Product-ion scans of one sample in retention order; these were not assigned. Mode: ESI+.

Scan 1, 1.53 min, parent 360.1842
m=137.0233 i=1.000;
m=194.0818 i=0.774;
m=302.1697 i=0.105;
m=282.1813 i=0.094;
m=138.0273 i=0.087;
m=144.0811 i=0.063;
m=211.1078 i=0.057;
m=195.0846 i=0.054;
m=285.1440 i=0.046;
m=112.1115 i=0.041

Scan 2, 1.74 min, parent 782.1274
m=144.0808 i=1.000;
m=161.1078 i=0.178;
m=622.0280 i=0.156;
m=145.0838 i=0.078;
m=623.0370 i=0.039;
m=138.0535 i=0.028;
m=162.1103 i=0.023;
m=162.0777 i=0.016;
m=173.0915 i=0.014;
m=204.0866 i=0.013

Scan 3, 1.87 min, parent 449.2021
m=449.1985 i=1.000;
m=336.1533 i=0.657;
m=129.1037 i=0.270;
m=239.1001 i=0.235;
m=251.1013 i=0.162;
m=318.1380 i=0.147;
m=405.2209 i=0.132;
m=203.1188 i=0.104;
m=302.1513 i=0.102;
m=120.0831 i=0.098

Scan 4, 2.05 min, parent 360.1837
m=137.0239 i=1.000;
m=194.0811 i=0.795;
m=138.0272 i=0.130;
m=195.0852 i=0.113;
m=112.1110 i=0.071;
m=302.1726 i=0.069;
m=282.1794 i=0.068;
m=285.1461 i=0.068;
m=129.1388 i=0.050;
m=265.1536 i=0.046

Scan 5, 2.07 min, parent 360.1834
m=137.0234 i=1.000;
m=194.0816 i=0.595;
m=302.1697 i=0.106;
m=285.1432 i=0.100;
m=195.0844 i=0.080;
m=282.1830 i=0.076;
m=182.1282 i=0.075;
m=146.1659 i=0.067;
m=129.1015 i=0.066;
m=138.0262 i=0.058

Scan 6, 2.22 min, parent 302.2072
m=112.0749 i=1.000;
m=195.0928 i=0.775;
m=110.0723 i=0.709;
m=129.1007 i=0.463;
m=141.1034 i=0.456;
m=144.1027 i=0.414;
m=195.1125 i=0.387;
m=144.0792 i=0.321;
m=256.9382 i=0.274;
m=199.1089 i=0.270

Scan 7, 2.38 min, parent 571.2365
m=571.2339 i=1.000;
m=474.1833 i=0.275;
m=138.0512 i=0.259;
m=132.0628 i=0.111;
m=428.1784 i=0.111;
m=129.0991 i=0.093;
m=172.1033 i=0.091;
m=144.0628 i=0.087;
m=171.0687 i=0.085;
m=155.0764 i=0.084

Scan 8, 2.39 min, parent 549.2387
m=181.0881 i=1.000;
m=226.1079 i=0.919;
m=209.0828 i=0.902;
m=115.0810 i=0.697;
m=138.0496 i=0.302;
m=198.1153 i=0.292;
m=341.1645 i=0.282;
m=324.1407 i=0.250;
m=227.1055 i=0.217;
m=162.0666 i=0.216

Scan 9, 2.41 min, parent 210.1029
m=151.0681 i=1.000;
m=91.0496 i=0.934;
m=119.0433 i=0.648;
m=120.0744 i=0.477;
m=136.0455 i=0.285;
m=103.0482 i=0.264;
m=152.0724 i=0.157;
m=98.0536 i=0.134;
m=92.0552 i=0.111;
m=108.0543 i=0.109

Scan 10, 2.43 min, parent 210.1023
m=120.0748 i=1.000;
m=151.0683 i=0.549;
m=119.0419 i=0.353;
m=91.0484 i=0.351;
m=103.0482 i=0.351;
m=121.0789 i=0.151;
m=136.0444 i=0.145;
m=193.0676 i=0.110;
m=95.0447 i=0.089;
m=107.0406 i=0.075

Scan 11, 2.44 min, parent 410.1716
m=136.0686 i=1.000;
m=201.1139 i=0.383;
m=86.0916 i=0.208;
m=141.0944 i=0.186;
m=110.0661 i=0.139;
m=247.1152 i=0.114;
m=165.0472 i=0.113;
m=129.0952 i=0.107;
m=251.0897 i=0.100;
m=120.0743 i=0.099

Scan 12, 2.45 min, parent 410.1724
m=136.0693 i=1.000;
m=201.1143 i=0.414;
m=156.0683 i=0.245;
m=129.0969 i=0.240;
m=120.0736 i=0.211;
m=86.0920 i=0.199;
m=138.0496 i=0.155;
m=119.0438 i=0.146;
m=165.0529 i=0.142;
m=247.1174 i=0.112

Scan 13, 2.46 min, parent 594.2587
m=262.1056 i=1.000;
m=120.0751 i=0.692;
m=138.0484 i=0.526;
m=245.0792 i=0.328;
m=217.0856 i=0.318;
m=234.1049 i=0.227;
m=155.0734 i=0.217;
m=189.0797 i=0.196;
m=201.1155 i=0.185;
m=126.0479 i=0.156

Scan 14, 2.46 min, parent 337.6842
m=127.0805 i=1.000;
m=199.0988 i=0.439;
m=86.0914 i=0.388;
m=84.0753 i=0.375;
m=153.0951 i=0.342;
m=173.0851 i=0.323;
m=181.0902 i=0.299;
m=215.1291 i=0.262;
m=102.0515 i=0.243;
m=129.0970 i=0.242

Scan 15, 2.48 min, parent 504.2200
m=229.1064 i=1.000;
m=155.0735 i=0.776;
m=127.0796 i=0.678;
m=120.0745 i=0.541;
m=286.1247 i=0.380;
m=138.0487 i=0.339;
m=129.0956 i=0.327;
m=214.1454 i=0.273;
m=191.1106 i=0.240;
m=196.1349 i=0.232

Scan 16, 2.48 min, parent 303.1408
m=128.0996 i=1.000;
m=120.0745 i=0.750;
m=84.0403 i=0.430;
m=129.0944 i=0.394;
m=188.0635 i=0.363;
m=84.0742 i=0.334;
m=86.0904 i=0.299;
m=110.0652 i=0.280;
m=148.0533 i=0.254;
m=139.0324 i=0.253

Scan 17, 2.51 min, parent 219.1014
m=120.0737 i=1.000;
m=160.0669 i=0.385;
m=132.0724 i=0.319;
m=128.0518 i=0.262;
m=103.0479 i=0.258;
m=142.0575 i=0.208;
m=130.0586 i=0.207;
m=113.0287 i=0.191;
m=146.0887 i=0.162;
m=118.0579 i=0.154

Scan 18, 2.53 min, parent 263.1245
m=120.0736 i=1.000;
m=103.0485 i=0.220;
m=116.0637 i=0.191;
m=121.0760 i=0.123;
m=91.0494 i=0.075;
m=160.1050 i=0.064;
m=104.0504 i=0.064;
m=131.0647 i=0.055;
m=170.0583 i=0.052;
m=132.0360 i=0.048

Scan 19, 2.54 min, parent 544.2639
m=136.0536 i=1.000;
m=245.0993 i=0.575;
m=213.0751 i=0.498;
m=332.1256 i=0.438;
m=138.0469 i=0.388;
m=127.0806 i=0.373;
m=185.0805 i=0.360;
m=129.0961 i=0.306;
m=171.0687 i=0.297;
m=86.0893 i=0.244

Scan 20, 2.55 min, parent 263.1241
m=120.0735 i=1.000;
m=116.0621 i=0.249;
m=121.0776 i=0.229;
m=103.0475 i=0.173;
m=170.0611 i=0.090;
m=84.0763 i=0.086;
m=110.0646 i=0.079;
m=91.0493 i=0.068;
m=93.0629 i=0.064;
m=192.9893 i=0.055

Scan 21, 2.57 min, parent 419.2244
m=173.1190 i=1.000;
m=227.0719 i=0.413;
m=86.0914 i=0.351;
m=201.1121 i=0.215;
m=120.0726 i=0.211;
m=245.0805 i=0.193;
m=173.0795 i=0.173;
m=129.0962 i=0.167;
m=128.1002 i=0.157;
m=127.0784 i=0.146

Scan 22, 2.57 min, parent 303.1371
m=188.0604 i=1.000;
m=146.0524 i=0.707;
m=128.1005 i=0.654;
m=177.0328 i=0.572;
m=86.0911 i=0.553;
m=159.0848 i=0.476;
m=159.0260 i=0.434;
m=120.0741 i=0.431;
m=102.0506 i=0.408;
m=129.0940 i=0.399

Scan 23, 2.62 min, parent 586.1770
m=110.0547 i=1.000;
m=209.0741 i=0.940;
m=324.0829 i=0.874;
m=306.0764 i=0.746;
m=181.0828 i=0.700;
m=471.1292 i=0.511;
m=586.1755 i=0.368;
m=309.0969 i=0.328;
m=443.1411 i=0.272;
m=120.0624 i=0.237

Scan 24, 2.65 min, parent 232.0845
m=101.0090 i=1.000;
m=144.0592 i=0.561;
m=100.0254 i=0.537;
m=129.0823 i=0.431;
m=146.0384 i=0.255;
m=143.0512 i=0.251;
m=91.0398 i=0.242;
m=188.0132 i=0.240;
m=86.0846 i=0.237;
m=120.0619 i=0.197

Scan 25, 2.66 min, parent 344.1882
m=129.0888 i=1.000;
m=216.1127 i=0.290;
m=130.0363 i=0.237;
m=147.0615 i=0.206;
m=84.0717 i=0.185;
m=311.1751 i=0.177;
m=270.1534 i=0.161;
m=329.1847 i=0.148;
m=224.1539 i=0.115;
m=187.0886 i=0.114

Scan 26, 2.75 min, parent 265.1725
m=129.0938 i=1.000;
m=120.0723 i=0.254;
m=84.0752 i=0.209;
m=186.1134 i=0.135;
m=141.0945 i=0.091;
m=169.0857 i=0.091;
m=204.1199 i=0.086;
m=103.0474 i=0.077;
m=130.0969 i=0.075;
m=127.0790 i=0.075

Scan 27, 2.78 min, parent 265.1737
m=129.0942 i=1.000;
m=84.0757 i=0.517;
m=120.0733 i=0.204;
m=149.1013 i=0.136;
m=186.1145 i=0.130;
m=86.0906 i=0.106;
m=110.0631 i=0.103;
m=209.0840 i=0.088;
m=112.0691 i=0.084;
m=195.1033 i=0.084

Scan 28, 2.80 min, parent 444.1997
m=132.0568 i=1.000;
m=129.0953 i=0.841;
m=120.0733 i=0.695;
m=201.1116 i=0.489;
m=171.1039 i=0.441;
m=143.1078 i=0.365;
m=86.0550 i=0.358;
m=136.0668 i=0.355;
m=86.0902 i=0.344;
m=171.0660 i=0.336

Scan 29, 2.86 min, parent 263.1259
m=219.0790 i=1.000;
m=129.0946 i=0.566;
m=120.0758 i=0.265;
m=104.0458 i=0.262;
m=133.0215 i=0.261;
m=170.0473 i=0.235;
m=247.0707 i=0.227;
m=110.0642 i=0.219;
m=86.0901 i=0.212;
m=218.0719 i=0.197

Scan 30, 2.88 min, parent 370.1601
m=132.0562 i=1.000;
m=120.0715 i=0.620;
m=129.0926 i=0.274;
m=167.0975 i=0.263;
m=188.0581 i=0.262;
m=127.0775 i=0.243;
m=175.1063 i=0.233;
m=136.0644 i=0.231;
m=213.1071 i=0.227;
m=110.0635 i=0.224

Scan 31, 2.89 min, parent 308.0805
m=308.0816 i=1.000;
m=262.0802 i=0.933;
m=247.0691 i=0.680;
m=219.0754 i=0.661;
m=264.0942 i=0.461;
m=290.0727 i=0.358;
m=120.0725 i=0.311;
m=129.0942 i=0.270;
m=263.0856 i=0.223;
m=249.0756 i=0.222

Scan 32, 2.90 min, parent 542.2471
m=316.1095 i=1.000;
m=227.0736 i=0.555;
m=199.0828 i=0.552;
m=201.0614 i=0.359;
m=219.0712 i=0.166;
m=199.1548 i=0.134;
m=317.1114 i=0.124;
m=86.0855 i=0.117;
m=129.0857 i=0.113;
m=298.1101 i=0.098

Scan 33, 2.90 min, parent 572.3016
m=186.1005 i=1.000;
m=214.0915 i=0.779;
m=129.0857 i=0.583;
m=260.1630 i=0.403;
m=572.2996 i=0.391;
m=228.1424 i=0.333;
m=313.1477 i=0.225;
m=229.0885 i=0.202;
m=169.0768 i=0.180;
m=243.1378 i=0.145

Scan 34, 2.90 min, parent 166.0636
m=120.0643 i=1.000;
m=103.0399 i=0.806;
m=104.0414 i=0.205;
m=77.0296 i=0.194;
m=136.0808 i=0.180;
m=149.0869 i=0.174;
m=105.0555 i=0.141;
m=93.0578 i=0.133;
m=139.1090 i=0.122;
m=109.0433 i=0.116

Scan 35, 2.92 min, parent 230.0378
m=183.0800 i=1.000;
m=127.0635 i=0.605;
m=155.0901 i=0.458;
m=84.0656 i=0.432;
m=99.0727 i=0.402;
m=120.0595 i=0.400;
m=158.9821 i=0.361;
m=160.0467 i=0.359;
m=127.0267 i=0.350;
m=130.0416 i=0.350

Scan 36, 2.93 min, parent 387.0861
m=387.0862 i=1.000;
m=257.0464 i=0.226;
m=369.0782 i=0.086;
m=301.0642 i=0.056;
m=211.1072 i=0.048;
m=313.0236 i=0.048;
m=339.0739 i=0.041;
m=285.0373 i=0.040;
m=272.1129 i=0.036;
m=155.0520 i=0.031

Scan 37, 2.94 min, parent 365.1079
m=147.0211 i=1.000;
m=235.0693 i=0.312;
m=140.0447 i=0.242;
m=118.9939 i=0.223;
m=347.1013 i=0.177;
m=188.0409 i=0.100;
m=120.0578 i=0.094;
m=129.0784 i=0.093;
m=164.0439 i=0.080;
m=184.0647 i=0.079

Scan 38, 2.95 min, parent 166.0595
m=103.0375 i=1.000;
m=120.0612 i=0.854;
m=104.0411 i=0.200;
m=93.0547 i=0.168;
m=121.0644 i=0.125;
m=77.0258 i=0.116;
m=102.0297 i=0.102;
m=139.1026 i=0.089;
m=91.0406 i=0.078;
m=145.9567 i=0.065

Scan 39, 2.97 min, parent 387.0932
m=387.0927 i=1.000;
m=129.0809 i=0.245;
m=257.0515 i=0.182;
m=116.0505 i=0.180;
m=130.0632 i=0.166;
m=120.0613 i=0.158;
m=86.0818 i=0.154;
m=144.0545 i=0.149;
m=159.0643 i=0.127;
m=237.0689 i=0.101

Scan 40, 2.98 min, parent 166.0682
m=120.0673 i=1.000;
m=103.0423 i=0.726;
m=91.0434 i=0.419;
m=105.0583 i=0.177;
m=123.0549 i=0.170;
m=107.0343 i=0.162;
m=77.0321 i=0.124;
m=123.1012 i=0.123;
m=84.9504 i=0.118;
m=122.0680 i=0.100

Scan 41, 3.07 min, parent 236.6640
m=129.0940 i=1.000;
m=84.0752 i=0.990;
m=85.0810 i=0.322;
m=86.0895 i=0.272;
m=120.0705 i=0.262;
m=130.0962 i=0.226;
m=195.0758 i=0.179;
m=191.1079 i=0.172;
m=154.0524 i=0.163;
m=111.0863 i=0.157

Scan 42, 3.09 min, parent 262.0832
m=262.0833 i=1.000;
m=217.0645 i=0.619;
m=219.0788 i=0.264;
m=218.0688 i=0.169;
m=120.0732 i=0.114;
m=235.0742 i=0.089;
m=216.0589 i=0.066;
m=84.0754 i=0.055;
m=244.0737 i=0.047;
m=220.0805 i=0.046

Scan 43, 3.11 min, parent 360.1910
m=120.0745 i=1.000;
m=201.1136 i=0.436;
m=217.1214 i=0.355;
m=207.1030 i=0.327;
m=86.0917 i=0.302;
m=244.1541 i=0.300;
m=116.0637 i=0.236;
m=129.0949 i=0.236;
m=247.1157 i=0.218;
m=197.1177 i=0.188

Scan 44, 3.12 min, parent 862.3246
m=489.1207 i=1.000;
m=602.1973 i=0.977;
m=360.0861 i=0.536;
m=231.0504 i=0.366;
m=574.2034 i=0.353;
m=715.2765 i=0.303;
m=490.1227 i=0.284;
m=259.0803 i=0.266;
m=227.1630 i=0.235;
m=471.1106 i=0.198

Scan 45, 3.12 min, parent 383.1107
m=164.9957 i=1.000;
m=147.0509 i=0.999;
m=132.0583 i=0.902;
m=136.9651 i=0.840;
m=118.0257 i=0.712;
m=253.0538 i=0.682;
m=118.9539 i=0.430;
m=120.0747 i=0.355;
m=182.0217 i=0.316;
m=365.1023 i=0.237

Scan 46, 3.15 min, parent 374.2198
m=120.0774 i=1.000;
m=116.0668 i=0.839;
m=243.1293 i=0.788;
m=86.0947 i=0.641;
m=132.0984 i=0.582;
m=197.1226 i=0.566;
m=215.1330 i=0.396;
m=129.0990 i=0.362;
m=102.0527 i=0.325;
m=157.1298 i=0.310

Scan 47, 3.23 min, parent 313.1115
m=144.0771 i=1.000;
m=120.0777 i=0.973;
m=110.0676 i=0.130;
m=91.0520 i=0.108;
m=199.0842 i=0.100;
m=143.0690 i=0.085;
m=103.0518 i=0.083;
m=313.1098 i=0.080;
m=86.0961 i=0.079;
m=181.0714 i=0.076

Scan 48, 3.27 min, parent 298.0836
m=281.0621 i=1.000;
m=239.0429 i=0.755;
m=238.0584 i=0.477;
m=144.0722 i=0.360;
m=236.0435 i=0.299;
m=211.0492 i=0.234;
m=282.0637 i=0.150;
m=264.0367 i=0.150;
m=147.0469 i=0.123;
m=253.0696 i=0.102

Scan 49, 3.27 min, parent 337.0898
m=136.0547 i=1.000;
m=148.0524 i=0.472;
m=337.0888 i=0.333;
m=204.1122 i=0.284;
m=120.0727 i=0.242;
m=110.0649 i=0.171;
m=144.0730 i=0.150;
m=129.0954 i=0.121;
m=127.0800 i=0.116;
m=84.0760 i=0.098

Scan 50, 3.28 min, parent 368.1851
m=116.0634 i=1.000;
m=151.0307 i=0.270;
m=120.0720 i=0.215;
m=207.1006 i=0.184;
m=129.0935 i=0.161;
m=84.0743 i=0.152;
m=173.1210 i=0.148;
m=181.1106 i=0.133;
m=130.0576 i=0.132;
m=86.0907 i=0.131

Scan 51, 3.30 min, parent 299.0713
m=281.0601 i=1.000;
m=239.0420 i=0.820;
m=238.0569 i=0.410;
m=236.0411 i=0.273;
m=211.0483 i=0.203;
m=144.0709 i=0.184;
m=264.0363 i=0.180;
m=282.0611 i=0.172;
m=184.0384 i=0.133;
m=147.0461 i=0.110

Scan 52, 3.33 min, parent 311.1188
m=120.0726 i=1.000;
m=136.0663 i=0.896;
m=107.0411 i=0.854;
m=238.1075 i=0.390;
m=114.0336 i=0.375;
m=144.0719 i=0.183;
m=147.0514 i=0.180;
m=119.0423 i=0.166;
m=103.0471 i=0.150;
m=113.0262 i=0.146

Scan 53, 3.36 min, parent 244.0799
m=154.0636 i=1.000;
m=86.0905 i=0.606;
m=120.0731 i=0.416;
m=126.0300 i=0.195;
m=121.0769 i=0.165;
m=153.0582 i=0.165;
m=103.0464 i=0.161;
m=98.0565 i=0.159;
m=172.1020 i=0.159;
m=189.1283 i=0.157

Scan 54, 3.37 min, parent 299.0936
m=281.0599 i=1.000;
m=299.0929 i=0.856;
m=239.0435 i=0.765;
m=213.0618 i=0.738;
m=238.0580 i=0.691;
m=195.0526 i=0.373;
m=211.0498 i=0.286;
m=127.0788 i=0.271;
m=264.0371 i=0.255;
m=236.0426 i=0.249

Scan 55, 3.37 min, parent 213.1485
m=140.1358 i=1.000;
m=114.0848 i=0.331;
m=141.1368 i=0.303;
m=113.0275 i=0.246;
m=169.0692 i=0.176;
m=86.0923 i=0.165;
m=168.1282 i=0.159;
m=100.0697 i=0.157;
m=114.0359 i=0.155;
m=98.0903 i=0.154

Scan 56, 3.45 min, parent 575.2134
m=299.1014 i=1.000;
m=300.1044 i=0.146;
m=213.0671 i=0.134;
m=195.0576 i=0.072;
m=301.1052 i=0.025;
m=214.0708 i=0.014;
m=129.0979 i=0.014;
m=120.0771 i=0.012;
m=132.0613 i=0.012;
m=219.1422 i=0.011

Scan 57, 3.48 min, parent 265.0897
m=206.0782 i=1.000;
m=265.0896 i=0.549;
m=219.0865 i=0.383;
m=207.0835 i=0.372;
m=247.0796 i=0.338;
m=167.0546 i=0.244;
m=185.0651 i=0.130;
m=120.0762 i=0.127;
m=208.0887 i=0.119;
m=248.0836 i=0.105

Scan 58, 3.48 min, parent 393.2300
m=129.0984 i=1.000;
m=201.1170 i=0.467;
m=84.0788 i=0.365;
m=167.0783 i=0.352;
m=86.0942 i=0.349;
m=157.0916 i=0.333;
m=173.1222 i=0.269;
m=185.0879 i=0.261;
m=152.0663 i=0.251;
m=155.1134 i=0.250

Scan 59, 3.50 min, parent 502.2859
m=129.0994 i=1.000;
m=270.1033 i=0.833;
m=199.1774 i=0.711;
m=86.0945 i=0.610;
m=288.1126 i=0.577;
m=141.0634 i=0.491;
m=263.1345 i=0.422;
m=102.0524 i=0.381;
m=120.0784 i=0.337;
m=159.0769 i=0.204

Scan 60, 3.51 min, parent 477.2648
m=183.1468 i=1.000;
m=171.1109 i=0.769;
m=199.1053 i=0.631;
m=86.0947 i=0.521;
m=211.1406 i=0.493;
m=129.1000 i=0.374;
m=120.0781 i=0.325;
m=279.1651 i=0.288;
m=376.2176 i=0.273;
m=312.1851 i=0.226

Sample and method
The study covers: Staphylococcus aureus, Staphylococcus haemolyticus, Acinetobacter pittii, Pantoea conspicua
Instrument: maXis
Method: C18 reversed phase, positive mode, maXis Impact
Extract: 50% methanol
Material: bacterial isolate extract
Study: Metabolome vs Metagenome Project
